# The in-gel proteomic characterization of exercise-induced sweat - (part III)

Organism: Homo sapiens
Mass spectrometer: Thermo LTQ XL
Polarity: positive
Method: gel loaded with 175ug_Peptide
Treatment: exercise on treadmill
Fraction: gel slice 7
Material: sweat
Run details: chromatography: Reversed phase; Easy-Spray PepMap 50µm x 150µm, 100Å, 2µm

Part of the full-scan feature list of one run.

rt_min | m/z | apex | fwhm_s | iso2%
6.36 | 394.301 | 5.4e2 | 36 | -
6.36 | 382.875 | 2.9e2 | 32 | -
6.63 | 376.845 | 4.8e2 | 46 | -
6.72 | 351.845 | 3.6e2 | 34 | -
6.74 | 1521.876 | 4.9e2 | 19 | -
6.98 | 374.081 | 3.4e2 | 16 | -
6.98 | 461.950 | 3.1e2 | 20 | -
7.00 | 490.054 | 6.6e2 | 27 | -
7.00 | 475.378 | 6.2e2 | 41 | -
7.00 | 366.140 | 5.6e2 | 30 | -
7.06 | 373.081 | 1.2e3 | 46 | -
7.06 | 358.067 | 7.4e2 | 26 | -
7.06 | 504.106 | 7.1e2 | 34 | -
7.06 | 361.032 | 5.8e2 | 20 | -
7.06 | 491.052 | 4.8e2 | 15 | -
7.09 | 367.993 | 6.0e2 | 40 | -
7.09 | 372.101 | 3.9e2 | 14 | -
7.12 | 505.104 | 5.9e2 | 46 | -
7.12 | 357.073 | 5.6e2 | 65 | -
7.12 | 577.126 | 4.9e2 | 13 | -
7.12 | 445.120 | 4.7e2 | 41 | -
7.19 | 418.033 | 3.4e2 | 27 | -
7.22 | 534.970 | 7.1e2 | 63 | -
7.22 | 552.190 | 5.4e2 | 17 | -
7.27 | 406.132 | 5.0e3 | 21 | -
7.27 | 365.106 | 3.4e3 | 17 | -
7.27 | 390.138 | 2.2e3 | 15 | -
7.27 | 527.158 | 9.1e2 | 30 | -
7.27 | 371.316 | 5.7e2 | 21 | -
7.27 | 689.211 | 5.1e2 | 27 | -
7.32 | 480.169 | 1.2e3 | 13 | -
7.32 | 404.117 | 1.2e3 | 17 | -
7.32 | 437.127 | 4.0e2 | 13 | -
7.39 | 388.122 | 9.9e3 | 17 | -
7.39 | 393.298 | 4.4e3 | 32 | -
7.39 | 413.267 | 3.9e3 | 32 | -
7.39 | 376.900 | 1.2e3 | 15 | -
7.39 | 441.298 | 1.0e3 | 15 | -
7.39 | 437.212 | 6.4e2 | 13 | -
7.50 | 442.830 | 1.5e3 | 24 | -
7.56 | 354.884 | 4.8e3 | 32 | -
7.56 | 590.868 | 3.6e3 | 73 | -
7.56 | 627.822 | 2.2e3 | 81 | -
7.56 | 491.847 | 1.9e3 | 73 | -
7.56 | 517.839 | 1.9e3 | 59 | -
7.56 | 539.798 | 1.5e3 | 41 | -
7.56 | 401.985 | 1.5e3 | 54 | -
7.56 | 568.886 | 1.3e3 | 59 | -
7.56 | 782.779 | 9.3e2 | 73 | -
7.56 | 542.834 | 8.5e2 | 41 | -
7.71 | 554.855 | 5.6e3 | 77 | -
7.71 | 428.919 | 5.0e3 | 74 | -
7.71 | 709.816 | 4.1e3 | 73 | -
7.71 | 573.841 | 3.3e3 | 66 | -
7.71 | 874.745 | 2.1e3 | 77 | -
7.71 | 421.858 | 2.1e3 | 77 | -
7.71 | 500.813 | 1.4e3 | 66 | -
7.71 | 584.853 | 1.4e3 | 69 | -
7.71 | 585.913 | 1.1e3 | 73 | -
7.71 | 796.852 | 9.0e2 | 81 | -
7.71 | 464.890 | 8.9e2 | 62 | -
7.71 | 595.828 | 8.2e2 | 69 | -
7.71 | 1027.691 | 7.7e2 | 62 | -
7.71 | 408.919 | 7.2e2 | 104 | -
7.71 | 594.847 | 7.1e2 | 84 | -
7.71 | 366.885 | 7.1e2 | 62 | -
7.71 | 426.835 | 5.8e2 | 69 | -
7.87 | 434.906 | 4.7e3 | 77 | -
7.87 | 706.803 | 3.2e3 | 77 | -
7.87 | 469.866 | 2.4e3 | 73 | -
7.87 | 689.830 | 2.3e3 | 77 | -
7.87 | 708.841 | 2.2e3 | 77 | -
7.87 | 750.764 | 1.4e3 | 60 | -
7.87 | 571.881 | 1.3e3 | 77 | -
7.87 | 378.917 | 1.1e3 | 59 | -
7.87 | 727.782 | 1.0e3 | 55 | -
7.87 | 446.885 | 8.8e2 | 62 | -
7.87 | 390.872 | 8.7e2 | 73 | -
7.87 | 360.907 | 8.4e2 | 77 | -
7.87 | 489.930 | 8.0e2 | 55 | -
7.87 | 363.861 | 7.3e2 | 69 | -
7.87 | 479.855 | 7.1e2 | 64 | -
7.87 | 1033.710 | 6.5e2 | 60 | -
7.87 | 577.900 | 6.5e2 | 81 | -
7.87 | 504.107 | 5.5e2 | 95 | -
7.87 | 707.792 | 5.2e2 | 68 | -
8.03 | 448.877 | 5.1e3 | 77 | -
8.03 | 457.872 | 4.5e3 | 77 | -
8.03 | 416.901 | 3.9e3 | 77 | -
8.03 | 826.806 | 3.7e3 | 77 | -
8.03 | 832.823 | 3.3e3 | 73 | -
8.03 | 723.805 | 2.6e3 | 77 | -
8.03 | 547.843 | 1.9e3 | 77 | -
8.03 | 497.865 | 1.4e3 | 69 | -
8.03 | 848.794 | 1.4e3 | 77 | -
8.03 | 978.753 | 1.2e3 | 69 | -
8.03 | 720.826 | 1.2e3 | 66 | -
8.03 | 582.875 | 1.1e3 | 72 | -
8.03 | 769.768 | 1.0e3 | 60 | -
8.03 | 722.776 | 9.7e2 | 53 | -
